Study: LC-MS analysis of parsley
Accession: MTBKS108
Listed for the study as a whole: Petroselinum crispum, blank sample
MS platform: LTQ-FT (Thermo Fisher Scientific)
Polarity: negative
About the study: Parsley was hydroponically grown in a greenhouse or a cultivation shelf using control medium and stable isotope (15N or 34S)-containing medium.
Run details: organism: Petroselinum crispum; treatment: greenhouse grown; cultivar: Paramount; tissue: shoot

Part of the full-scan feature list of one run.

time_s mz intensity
3045 269.0458 1.4e6
3045 1283.2594 1.5e5
3047 765.1511 6.2e5
3054 965.3297 2.1e5
3055 501.1617 2.0e5
3057 493.2291 3.6e5
3057 269.0459 3.3e5
3057 447.2238 2.0e5
3059 553.2144 1.3e5
3061 709.1769 1.5e5
3072 1197.2574 2.5e5
3074 1065.2156 6.1e5
3074 735.1768 3.5e5
3074 691.1878 1.0e5
3076 299.0563 7.0e5
3078 1095.2228 1.6e6
3078 635.2555 4.9e5
3078 677.1718 3.8e5
3080 1198.2611 1.4e5
3085 675.2669 2.4e5
3087 651.3233 9.4e4
3093 577.2144 9.7e4
3095 547.1089 1.5e6
3095 503.1192 1.0e6
3102 1139.3081 1.0e5
3104 591.1929 4.5e5
3106 547.2035 2.6e5
3108 473.1092 1.4e5
3114 855.1992 1.3e5
3116 689.3022 1.0e5
3118 599.1981 2.4e5
3118 413.1456 1.4e5
3137 605.1505 1.4e6
3137 493.2289 7.6e5
3137 447.2235 7.4e5
3137 651.1566 2.5e5
3139 705.2027 4.9e5
3139 1197.4248 1.5e5
3141 749.1910 1.6e6
3141 691.1511 3.2e5
3141 647.1618 2.4e5
3147 423.2238 3.4e5
3147 469.2293 2.3e5
3149 907.2873 1.0e5
3156 719.2176 9.2e5
3160 693.1653 1.3e6
3160 649.1770 5.5e5
3167 883.2289 1.8e5
3171 663.1563 9.9e4
3176 825.1874 1.9e5
3183 639.1357 1.2e5
3188 531.1809 1.8e5
3190 795.1759 4.6e5
3190 751.1874 1.2e5
3190 779.2031 1.0e5
3197 635.1617 1.6e5
3197 847.2295 1.1e5
3204 781.2186 9.7e4
3209 447.2236 2.0e5
3211 493.2291 1.7e5
3213 449.2758 1.2e5
3232 633.1449 8.8e5
3232 589.1558 4.8e5
3239 423.2237 1.7e5
3239 469.2293 1.1e5
3249 623.1980 1.0e5
3251 815.2761 1.1e5
3263 653.1498 9.0e5
3270 805.2173 1.7e6
3270 761.2290 3.5e5
3276 633.1825 1.1e5
3293 577.2870 1.2e5
3297 507.1874 1.9e5
3302 623.1394 2.0e6
3302 1247.2884 1.0e5
3306 683.1612 1.4e5
3306 491.2864 1.1e5
3311 471.1294 7.0e5
3314 1081.4115 2.8e5
3343 653.1506 3.4e5
3343 949.3342 1.6e5
3347 745.2349 1.5e5
3352 615.1711 4.1e6
3356 1173.3085 6.6e5
3358 557.1295 7.0e6
3358 559.1460 1.0e5
3360 513.1401 1.3e6
3362 1115.2663 1.3e6
3370 1029.2673 2.8e5
3374 471.1296 6.0e5
3382 1167.4136 1.8e5
3395 1265.3165 1.1e5
3399 1292.4660 2.3e5
3399 616.1605 1.3e5
3402 1231.3451 1.2e7
3402 676.2917 2.0e5
3402 1231.8519 1.3e5
3404 615.1568 1.8e5
3406 615.1709 2.9e7
3406 469.1512 1.7e5
3408 1087.3112 7.7e5
3412 557.1141 1.3e5
3412 1481.9033 1.1e5
3412 943.2682 9.4e4
3414 1173.3046 9.1e6
3414 471.1304 8.0e5
3416 1029.2689 1.6e6
3418 1423.3607 9.6e4
3420 959.3200 1.1e5
3420 581.6143 9.8e4
3424 557.1436 1.0e5
3426 1396.3449 1.7e5
3429 513.1402 5.4e6
3429 349.0934 1.4e5
3429 581.6054 1.0e5
3431 1115.2636 2.6e7
3431 557.1297 2.1e7
3431 558.1232 1.2e5
3431 515.1478 1.2e5
3433 1394.3381 4.9e5
3433 1115.7708 2.2e5
3435 1115.1935 1.2e5
3437 514.1441 1.2e6
3445 1207.2783 1.2e5
3455 831.2340 4.1e5
3464 605.1512 1.4e5
3468 801.2031 9.4e4
3476 649.1406 1.8e5
3497 925.4796 1.2e5
3519 471.1293 7.6e5
3519 943.2659 1.0e5
3528 733.1962 8.5e5
3528 689.2075 4.3e5
3560 615.1707 7.7e5
3562 933.3178 2.0e5
3562 979.3232 1.5e5
3570 689.2080 1.0e5
3584 1173.3074 9.5e4
3591 981.3033 1.6e5
3594 1115.2637 2.2e5
3597 513.1398 4.7e5
3599 557.1295 4.2e5
3636 1029.2657 1.9e5
3644 643.2769 1.0e5
3811 1032.4930 1.2e5
3859 924.4503 3.4e5
3862 1002.4824 1.6e5
3936 693.3319 2.9e5
4068 986.4883 9.8e4
4329 721.3637 1.4e6
4329 675.3590 3.5e5
4402 531.2804 5.8e5
4402 485.2756 9.7e4
4412 721.3641 1.2e5
4422 251.0712 2.3e6
4441 251.0714 5.0e5
4448 293.1757 3.3e5
4457 293.1756 6.9e5
4457 587.3584 1.6e5
4498 474.2624 9.8e4
4558 727.2378 8.8e5
4586 723.3792 3.7e5
4586 677.3749 1.0e5
4601 562.3144 2.3e5
4703 476.2776 4.5e5
4772 699.3795 9.7e5
4772 653.3745 3.1e5
4783 476.2778 5.8e5
4835 564.3300 6.7e5
4870 559.3118 4.1e5
4884 699.3793 1.6e5
4921 504.3097 1.2e5
4924 564.3300 1.3e6
4947 485.2822 2.2e5
4989 431.2434 1.3e6
5013 452.2778 7.7e5
5040 431.2436 1.8e5
5222 480.3096 1.0e5
5225 540.3302 9.1e5
5522 915.4938 1.1e5
5715 679.4056 7.0e5
5724 725.4112 4.9e5
5755 737.4101 2.6e5
5967 919.5198 1.7e5
6011 821.4684 2.2e5
6041 707.4373 2.3e5
6044 753.4421 3.5e5
6057 765.4426 1.1e5
6097 807.4895 2.2e5
6266 953.5460 5.2e5
6312 336.8587 1.5e5
